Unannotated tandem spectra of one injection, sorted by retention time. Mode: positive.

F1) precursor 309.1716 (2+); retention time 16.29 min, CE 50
84.081 1.00
129.102 0.69
228.417 0.45
70.065 0.28
432.223 0.20
102.055 0.13
84.044 0.09
210.695 0.08
135.320 0.08
197.607 0.08
158.092 0.08

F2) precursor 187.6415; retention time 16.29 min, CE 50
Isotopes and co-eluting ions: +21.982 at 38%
84.081 1.00
72.081 0.34
70.065 0.21
87.032 0.11

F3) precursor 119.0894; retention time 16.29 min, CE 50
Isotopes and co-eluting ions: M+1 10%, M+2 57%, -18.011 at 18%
73.084 1.00
94.626 0.34
52.782 0.33
48.768 0.29
114.310 0.29
43.338 0.29
43.505 0.28
75.602 0.27

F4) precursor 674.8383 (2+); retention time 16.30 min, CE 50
674.838 1.00
228.432 0.41
197.103 0.33
228.400 0.29
171.076 0.29
143.082 0.15
1135.583 0.15
652.317 0.14
868.424 0.13
610.804 0.13
192.379 0.12
168.127 0.11
284.189 0.10
253.685 0.10
278.460 0.10
302.733 0.10
286.139 0.09

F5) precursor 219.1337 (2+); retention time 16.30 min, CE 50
74.060 1.00
60.044 0.95
86.096 0.87
72.081 0.52
228.407 0.47
56.049 0.24
84.081 0.23
117.967 0.17
148.267 0.17
113.842 0.17

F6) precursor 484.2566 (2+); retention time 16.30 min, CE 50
228.410 1.00
395.331 0.17
206.164 0.16
241.688 0.15
116.025 0.14

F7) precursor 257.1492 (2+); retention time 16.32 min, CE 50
98.096 1.00
228.425 0.65
98.060 0.36
84.081 0.33
70.065 0.23
228.394 0.15
143.291 0.08
120.029 0.08
118.664 0.08

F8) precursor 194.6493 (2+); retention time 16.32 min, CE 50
84.081 1.00
228.402 0.55
228.434 0.52
70.065 0.20
135.044 0.13
98.060 0.12
61.157 0.11
51.078 0.11
58.065 0.11
355.958 0.11
161.722 0.10
334.881 0.10
102.040 0.10
128.053 0.10
70.844 0.09

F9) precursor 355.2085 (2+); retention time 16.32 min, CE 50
228.411 1.00
110.071 0.98
84.081 0.25
86.042 0.19
87.088 0.15
432.588 0.14
183.705 0.14
221.037 0.14
141.276 0.13
94.014 0.13
156.444 0.13

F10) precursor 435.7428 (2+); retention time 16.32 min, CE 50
228.403 1.00
228.434 0.70
98.658 0.32
333.127 0.31
168.450 0.30
117.319 0.30
114.964 0.29

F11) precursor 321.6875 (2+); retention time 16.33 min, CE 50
70.065 1.00
228.407 0.95
84.081 0.84
228.438 0.32
110.071 0.23
129.102 0.22
488.297 0.19
127.087 0.14
332.641 0.14
75.206 0.13
290.392 0.13
481.209 0.12
73.752 0.12

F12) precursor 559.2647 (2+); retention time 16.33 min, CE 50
228.428 1.00
130.087 0.27
693.954 0.26
310.156 0.23
299.388 0.21
809.349 0.21

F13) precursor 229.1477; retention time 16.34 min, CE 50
70.065 1.00
84.081 0.07

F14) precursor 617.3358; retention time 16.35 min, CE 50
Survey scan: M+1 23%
84.080 1.00
70.065 0.92
129.102 0.74
617.334 0.69

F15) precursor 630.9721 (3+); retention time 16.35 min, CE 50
228.406 1.00
228.459 0.79
228.389 0.74
1434.942 0.59
760.385 0.56
248.774 0.53
228.525 0.51
312.507 0.51
356.219 0.49

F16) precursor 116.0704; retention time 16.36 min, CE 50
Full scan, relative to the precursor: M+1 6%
70.065 1.00
116.071 0.23

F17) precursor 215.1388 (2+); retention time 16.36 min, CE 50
70.065 1.00
228.426 0.07
215.140 0.04
72.081 0.03
116.070 0.02
228.395 0.01
187.124 0.01

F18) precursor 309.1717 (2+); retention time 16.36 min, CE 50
84.081 1.00
129.102 0.75
228.425 0.39
70.065 0.27
102.055 0.21
432.222 0.20
116.071 0.15
84.044 0.12
328.777 0.09
175.119 0.09
141.067 0.08
199.013 0.08
397.843 0.08
338.541 0.07
81.185 0.07
219.409 0.07
224.311 0.06

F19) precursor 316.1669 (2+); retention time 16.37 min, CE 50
70.065 1.00
228.430 0.43
72.081 0.27
175.119 0.22
116.071 0.22
232.140 0.20
112.086 0.19
329.156 0.18
371.691 0.16
609.396 0.16
172.783 0.16
78.674 0.15
218.724 0.14

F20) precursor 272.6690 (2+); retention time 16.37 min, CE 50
70.065 1.00
72.081 0.24
228.403 0.20
84.081 0.20
228.432 0.20
60.056 0.17
388.234 0.10
129.102 0.10
60.256 0.08
321.771 0.08
80.067 0.08
213.178 0.08
131.663 0.07

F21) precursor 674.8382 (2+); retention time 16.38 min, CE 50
674.837 1.00
228.430 0.92
197.104 0.42
228.399 0.30
151.856 0.22
145.716 0.21
143.081 0.20
317.093 0.19
520.090 0.19
757.633 0.19
184.320 0.18
156.424 0.17

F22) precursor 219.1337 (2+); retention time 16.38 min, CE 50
74.060 1.00
228.428 0.90
86.096 0.71
60.044 0.63
84.081 0.58
72.081 0.32
136.076 0.26
228.398 0.22
56.050 0.19
328.541 0.17
132.102 0.16
63.497 0.15
118.085 0.14
129.389 0.14
55.204 0.14
59.956 0.14
158.867 0.13
395.963 0.13

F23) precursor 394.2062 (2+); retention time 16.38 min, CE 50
228.402 1.00
228.435 0.80
129.103 0.55
84.081 0.47
515.260 0.17
199.878 0.15
123.971 0.15
84.707 0.14
134.313 0.14

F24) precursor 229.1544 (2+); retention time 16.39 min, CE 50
70.065 1.00
84.081 0.13
229.154 0.04
86.096 0.01
116.071 0.01
175.119 0.01
329.192 0.01

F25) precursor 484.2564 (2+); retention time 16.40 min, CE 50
228.417 1.00
484.257 0.26
187.108 0.14
526.577 0.12
108.626 0.12
167.392 0.11
228.441 0.11

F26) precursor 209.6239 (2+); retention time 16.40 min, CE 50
84.081 1.00
70.065 0.81
228.407 0.74
228.439 0.27
84.044 0.18
234.351 0.18
266.971 0.18
229.745 0.17
129.767 0.17
214.717 0.17
340.649 0.17
259.266 0.16
181.097 0.16
75.996 0.15
104.408 0.15
160.312 0.14
84.171 0.14
199.880 0.14
62.347 0.13

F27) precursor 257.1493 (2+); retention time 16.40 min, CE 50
98.096 1.00
228.424 0.38
98.060 0.32
84.081 0.25
70.065 0.19
223.146 0.09
74.925 0.09
456.801 0.09
336.298 0.09
252.431 0.09
322.885 0.09
60.726 0.08
65.250 0.08
58.172 0.08
228.087 0.08
201.063 0.07

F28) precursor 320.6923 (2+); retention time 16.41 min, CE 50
84.081 1.00
110.071 0.90
228.418 0.68
129.102 0.33
178.133 0.12
81.990 0.10

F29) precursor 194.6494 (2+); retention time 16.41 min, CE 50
228.417 1.00
84.081 0.50
86.097 0.12
84.045 0.09
148.968 0.08
65.521 0.07
171.665 0.07
110.778 0.07

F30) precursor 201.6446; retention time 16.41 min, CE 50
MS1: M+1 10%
84.081 1.00
70.065 0.92
72.081 0.63
71.520 0.28
47.802 0.28
56.316 0.27
114.833 0.26

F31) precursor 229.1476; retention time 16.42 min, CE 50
70.065 1.00
84.081 0.12
86.096 0.02

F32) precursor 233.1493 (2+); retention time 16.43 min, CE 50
74.060 1.00
228.428 0.67
86.097 0.51
84.081 0.28
65.147 0.14
369.803 0.13
52.003 0.13
157.388 0.12
82.039 0.12

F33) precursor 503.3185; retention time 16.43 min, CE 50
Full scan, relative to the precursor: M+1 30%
84.081 1.00
228.413 0.50
129.102 0.38
84.141 0.13
107.495 0.13
70.065 0.11
94.552 0.11
58.478 0.10
94.422 0.10

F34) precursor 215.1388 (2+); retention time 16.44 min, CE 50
70.065 1.00
215.138 0.05
228.417 0.04
72.081 0.02
116.071 0.01
187.122 0.01
169.135 0.01

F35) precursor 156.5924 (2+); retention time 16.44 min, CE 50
110.071 1.00
70.065 0.42
83.060 0.24
60.056 0.17
93.045 0.12
175.119 0.11
82.053 0.09
228.409 0.06
116.071 0.05
111.075 0.04
72.081 0.04
56.049 0.04
130.097 0.03
95.060 0.03
156.591 0.03
112.087 0.03
228.435 0.02
111.054 0.02
96.106 0.02
121.218 0.02
133.705 0.02
83.909 0.02

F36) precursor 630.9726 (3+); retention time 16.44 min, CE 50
228.409 1.00
667.334 0.72
1104.389 0.66
228.432 0.64
392.701 0.61
600.962 0.59

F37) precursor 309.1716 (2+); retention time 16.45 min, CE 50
84.081 1.00
129.102 0.76
228.406 0.50
70.065 0.32
175.475 0.30
359.686 0.28

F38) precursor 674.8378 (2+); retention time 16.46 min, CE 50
228.409 1.00
674.843 0.28
228.440 0.16
862.881 0.12
889.874 0.09
140.777 0.07

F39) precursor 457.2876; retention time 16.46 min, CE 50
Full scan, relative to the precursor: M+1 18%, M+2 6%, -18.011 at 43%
70.065 1.00
84.081 0.51
457.289 0.42
440.247 0.19
70.061 0.17

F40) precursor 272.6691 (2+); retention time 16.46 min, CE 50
228.417 1.00
70.065 0.78
84.081 0.23
218.702 0.20
60.497 0.14
174.608 0.13

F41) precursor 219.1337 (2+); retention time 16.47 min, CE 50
228.417 1.00
74.060 0.84
60.044 0.69
86.096 0.61
72.081 0.38
132.102 0.23
84.081 0.19
173.129 0.17
96.361 0.14
154.027 0.12

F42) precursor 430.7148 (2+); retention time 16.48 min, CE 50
228.410 1.00
228.440 0.13
94.387 0.08
468.476 0.08
523.505 0.07
92.070 0.07

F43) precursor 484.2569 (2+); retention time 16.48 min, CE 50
228.417 1.00
357.576 0.13
138.806 0.13
481.654 0.12
114.626 0.12

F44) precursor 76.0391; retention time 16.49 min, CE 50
76.039 1.00
59.068 0.46

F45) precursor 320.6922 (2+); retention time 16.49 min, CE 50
228.428 1.00
110.071 0.56
84.081 0.54
129.102 0.28
68.864 0.26
143.697 0.21
105.466 0.20
121.847 0.19
234.007 0.18

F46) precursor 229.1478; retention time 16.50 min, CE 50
70.065 1.00
84.081 0.03
86.096 0.01

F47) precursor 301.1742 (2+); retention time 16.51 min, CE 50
84.081 1.00
228.409 0.81
529.887 0.51
129.102 0.49
124.442 0.45
99.084 0.44
177.962 0.43
191.768 0.43
150.438 0.42
70.065 0.42
98.774 0.39
103.132 0.37

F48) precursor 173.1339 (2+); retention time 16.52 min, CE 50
84.081 1.00
70.065 0.87
228.412 0.85
175.120 0.24
60.081 0.21
185.756 0.18
198.160 0.18
326.869 0.18
342.162 0.17
62.263 0.17
335.795 0.17
67.287 0.17
107.075 0.16

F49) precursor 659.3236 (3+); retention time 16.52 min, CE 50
228.417 1.00
911.452 0.27
911.939 0.20
292.241 0.17
922.962 0.16

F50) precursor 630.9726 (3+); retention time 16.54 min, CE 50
228.433 1.00
228.401 0.88
569.216 0.09

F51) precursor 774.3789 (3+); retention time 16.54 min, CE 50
228.418 1.00
1664.136 0.15
2304.195 0.14
461.679 0.13
752.698 0.13
494.228 0.12
753.050 0.12

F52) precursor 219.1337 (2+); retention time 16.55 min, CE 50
74.060 1.00
86.097 0.74
84.080 0.71
60.044 0.63
228.412 0.53
72.081 0.48
95.801 0.16
180.826 0.16
173.965 0.16
243.143 0.16
52.020 0.15
61.283 0.15
67.519 0.15
65.389 0.14

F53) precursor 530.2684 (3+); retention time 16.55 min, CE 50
228.424 1.00
438.818 0.30

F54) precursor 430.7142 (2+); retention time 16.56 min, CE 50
228.428 1.00
228.397 0.38
129.102 0.26
689.681 0.25
97.506 0.24
110.932 0.23
90.839 0.22
167.780 0.21
98.659 0.21
373.605 0.21
105.275 0.20

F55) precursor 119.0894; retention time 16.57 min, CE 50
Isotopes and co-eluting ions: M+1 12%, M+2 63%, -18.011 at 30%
73.084 1.00
56.058 0.37
87.194 0.26
75.052 0.26
72.153 0.22

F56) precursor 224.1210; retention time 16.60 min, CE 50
84.081 1.00
110.071 0.57
91.055 0.51
136.077 0.46
120.881 0.46
90.004 0.45

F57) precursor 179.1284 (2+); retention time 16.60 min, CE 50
84.081 1.00
228.404 0.55
228.435 0.27
72.081 0.18
236.333 0.11
196.784 0.10
105.959 0.10
145.120 0.09

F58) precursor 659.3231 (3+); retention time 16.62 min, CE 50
228.408 1.00
911.946 0.51
911.441 0.38
228.462 0.36
1007.054 0.21
285.449 0.20
415.241 0.20
228.340 0.18

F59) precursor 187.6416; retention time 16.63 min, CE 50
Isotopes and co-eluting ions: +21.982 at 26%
84.081 1.00
70.065 0.33
151.092 0.15
79.409 0.14
66.749 0.13
43.545 0.12

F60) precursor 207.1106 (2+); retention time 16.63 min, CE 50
110.071 1.00
228.432 0.77
228.400 0.55
84.044 0.51
84.081 0.37
102.055 0.14
130.050 0.12
56.050 0.12
323.084 0.09
66.409 0.09
321.002 0.09
103.400 0.09
253.041 0.08

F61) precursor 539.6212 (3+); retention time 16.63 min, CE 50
228.410 1.00
1022.835 0.09
517.017 0.09
953.627 0.08
1396.513 0.08
1179.450 0.08
916.577 0.08
256.193 0.08
620.577 0.08
826.316 0.08
405.943 0.08
525.307 0.08
737.783 0.08
165.120 0.08
1381.774 0.08
423.147 0.08
383.019 0.07
177.204 0.07
1358.641 0.07
698.824 0.07
968.286 0.07
200.867 0.07

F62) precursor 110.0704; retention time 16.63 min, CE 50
110.071 1.00
83.060 0.50
93.045 0.34
83.938 0.12

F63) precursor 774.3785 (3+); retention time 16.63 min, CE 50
228.418 1.00
752.703 0.22
753.047 0.21
1037.988 0.15
331.555 0.13
762.180 0.12
634.870 0.11
1934.605 0.11
1889.942 0.11

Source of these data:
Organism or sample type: Escherichia coli
MS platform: Thermo Orbitrap Exploris 240
This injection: strain: clinical isolate; treatment: untreated growth control; time: 4 h; material: culture supernatant
Study: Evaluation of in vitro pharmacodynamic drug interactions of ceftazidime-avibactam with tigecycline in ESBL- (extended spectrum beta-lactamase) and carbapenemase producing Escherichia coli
